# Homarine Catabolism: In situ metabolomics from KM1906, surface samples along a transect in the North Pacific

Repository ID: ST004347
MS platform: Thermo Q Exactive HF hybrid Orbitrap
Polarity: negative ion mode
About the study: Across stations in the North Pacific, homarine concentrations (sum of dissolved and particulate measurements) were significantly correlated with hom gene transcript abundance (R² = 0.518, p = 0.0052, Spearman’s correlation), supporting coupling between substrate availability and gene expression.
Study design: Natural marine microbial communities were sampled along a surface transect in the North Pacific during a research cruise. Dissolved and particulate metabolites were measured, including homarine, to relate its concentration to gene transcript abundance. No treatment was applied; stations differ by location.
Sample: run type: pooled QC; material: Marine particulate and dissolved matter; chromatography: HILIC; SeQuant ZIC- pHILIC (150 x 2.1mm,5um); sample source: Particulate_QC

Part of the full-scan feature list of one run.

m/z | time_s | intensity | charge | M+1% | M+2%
84.008 | 478 | 1.2e5 | - | - | -
86.024 | 478 | 9.0e4 | - | - | -
132.056 | 480 | 3.1e5 | - | - | -
75.993 | 480 | 1.9e5 | - | - | -
120.056 | 480 | 1.8e5 | - | - | -
227.042 | 480 | 1.7e5 | - | - | -
298.686 | 480 | 1.1e5 | - | - | -
80.728 | 480 | 8.8e4 | - | - | -
123.987 | 480 | 7.5e4 | - | - | -
304.681 | 481 | 3.6e5 | - | - | -
136.991 | 482 | 1.8e5 | - | - | -
334.857 | 482 | 1.6e5 | - | - | -
211.278 | 482 | 1.4e5 | - | - | -
303.682 | 483 | 2.0e5 | - | - | -
408.839 | 483 | 1.5e5 | - | - | -
293.176 | 483 | 1.2e5 | - | - | -
300.685 | 484 | 1.3e5 | - | - | -
410.837 | 485 | 1.6e5 | - | - | -
154.050 | 485 | 1.1e5 | - | - | -
141.001 | 486 | 2.4e5 | - | - | -
173.093 | 486 | 1.0e5 | - | - | -
93.044 | 486 | 9.5e4 | - | - | -
61.036 | 486 | 7.5e4 | - | - | -
168.050 | 488 | 9.4e4 | - | - | -
169.098 | 488 | 9.1e4 | - | - | -
165.019 | 488 | 7.8e4 | - | - | -
331.861 | 488 | 2.4e5 | - | - | -
314.849 | 488 | 1.6e5 | - | - | -
308.676 | 488 | 1.4e5 | - | - | -
115.039 | 488 | 1.2e5 | - | - | -
301.889 | 489 | 1.9e5 | - | - | -
154.087 | 489 | 1.0e5 | - | - | -
473.283 | 489 | 1.0e5 | - | - | -
242.176 | 489 | 9.8e4 | - | - | -
135.035 | 489 | 7.2e4 | - | - | -
212.877 | 490 | 1.4e5 | - | - | -
212.017 | 491 | 1.0e5 | - | - | -
345.131 | 492 | 2.8e5 | - | - | -
212.240 | 492 | 2.1e5 | - | - | -
227.035 | 492 | 1.4e5 | - | - | -
